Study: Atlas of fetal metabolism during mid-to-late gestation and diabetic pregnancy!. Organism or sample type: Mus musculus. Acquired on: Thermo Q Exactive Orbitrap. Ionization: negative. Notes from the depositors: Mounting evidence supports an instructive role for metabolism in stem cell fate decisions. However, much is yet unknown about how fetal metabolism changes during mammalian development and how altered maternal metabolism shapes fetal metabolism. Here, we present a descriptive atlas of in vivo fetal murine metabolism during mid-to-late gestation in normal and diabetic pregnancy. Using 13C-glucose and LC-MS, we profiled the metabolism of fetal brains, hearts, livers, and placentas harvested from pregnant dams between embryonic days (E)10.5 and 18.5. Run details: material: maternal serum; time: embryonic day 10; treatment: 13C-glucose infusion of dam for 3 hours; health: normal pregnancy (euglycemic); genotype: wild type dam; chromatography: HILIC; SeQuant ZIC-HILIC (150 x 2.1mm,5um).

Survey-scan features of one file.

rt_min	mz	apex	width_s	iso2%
21.45	198.9162	1.4e4	175	-
21.51	354.8769	1.1e5	236	-
21.51	182.9548	7.0e4	74	-
21.51	330.9204	2.9e4	235	-
21.51	552.7990	1.0e4	169	-
21.56	276.9247	3.3e4	223	-
21.62	328.9235	2.9e5	235	-
21.62	243.9793	3.5e4	336	-
21.62	315.8839	2.8e4	236	-
21.62	414.8815	1.3e4	216	-
21.68	370.8920	2.3e4	176	-
21.68	447.9940	1.7e4	193	-
21.68	547.9526	1.3e4	228	-
21.80	393.8607	1.3e4	214	-
21.80	234.9249	1.2e4	216	-
21.85	314.8845	1.7e5	239	-
21.85	182.9872	7.2e4	74	-
21.85	176.9403	2.6e4	237	-
21.85	184.9854	2.4e4	56	-
21.85	378.8564	1.1e4	165	-
21.91	200.9559	7.4e4	280	-
21.91	182.8984	6.7e4	35	-
21.91	294.9102	6.1e4	251	-
21.91	234.9436	4.7e4	255	-
21.91	198.9481	2.6e4	226	-
21.91	355.8765	1.8e4	233	-
21.91	94.9690	1.7e4	70	-
21.91	245.9763	1.3e4	294	-
21.97	182.9960	2.7e4	56	-
21.97	288.0691	1.8e4	219	-
22.03	74.0232	2.1e4	336	-
22.03	166.0602	1.3e4	217	-
22.03	152.0449	1.1e4	73	-
22.09	194.9509	1.8e5	258	-
22.09	178.9740	3.5e4	273	-
22.09	174.9658	1.4e4	273	-
22.09	195.9503	1.3e4	244	-
22.15	194.9630	2.6e4	237	-
22.15	148.0500	1.5e4	129	-
22.15	274.9175	1.2e4	212	-
22.21	172.9688	3.7e5	266	-
22.21	134.9839	8.4e4	273	-
22.21	154.9706	5.9e4	230	-
22.21	176.9344	5.9e4	207	-
22.21	329.9230	4.6e4	232	-
22.21	109.0391	4.4e4	122	-
22.21	232.9482	3.7e4	223	-
22.21	160.9632	3.1e4	280	-
22.21	83.0235	3.0e4	83	-
22.21	232.9358	2.4e4	243	-
22.21	96.9585	2.0e4	305	-
22.21	316.8813	1.9e4	158	-
22.21	430.8713	1.7e4	194	-
22.21	107.0234	1.2e4	87	-
22.21	139.0496	1.1e4	73	-
22.26	250.9465	4.2e5	233	-
22.26	254.9179	2.7e5	247	-
22.26	332.8948	7.6e4	236	-
22.26	182.9299	7.0e4	90	-
22.26	376.8588	5.8e4	243	-
22.26	252.9433	2.9e4	226	-
22.26	173.9685	2.2e4	226	-
22.26	272.9285	1.2e4	212	-
22.32	125.0340	2.3e4	129	-
22.32	256.9147	1.9e4	233	-
22.32	337.8654	1.1e4	240	-
22.38	183.0274	7.5e4	28	-
22.38	114.9500	4.5e4	211	-
22.38	185.0264	2.6e4	121	-
22.44	182.9814	2.5e4	21	-
22.44	525.9707	1.5e4	185	-
22.44	114.0180	1.3e4	305	-
22.55	182.8983	5.7e4	31	-
22.61	95.0234	1.4e4	198	-
22.61	99.0184	1.2e4	146	-
22.67	112.9343	1.8e4	129	-
22.67	134.0343	1.6e4	83	-
22.67	122.0343	1.4e4	115	-
22.73	122.9659	3.5e5	287	-
22.73	188.9378	2.7e5	276	-
22.73	228.9305	1.8e5	261	-
22.73	184.9659	1.5e5	297	-
22.73	140.9765	1.3e5	287	-
22.73	206.9484	1.0e5	265	-
22.73	166.9558	1.0e5	287	-
22.73	162.9588	7.5e4	247	-
22.73	312.9129	3.0e4	24	-
22.73	334.8942	2.9e4	243	-
22.73	272.9205	2.3e4	240	-
22.73	184.8941	2.2e4	66	-
22.73	355.9993	1.3e4	69	-
22.78	290.0281	6.4e4	146	-
22.78	294.9022	6.4e4	229	-
22.78	312.0098	6.2e4	149	-
22.78	179.0545	5.8e4	256	-
22.78	134.9714	5.4e4	220	-
22.78	272.0176	3.8e4	188	-
22.78	377.9812	3.0e4	27	-
22.78	316.0434	2.2e4	30	-
22.78	234.9312	1.5e4	72	-
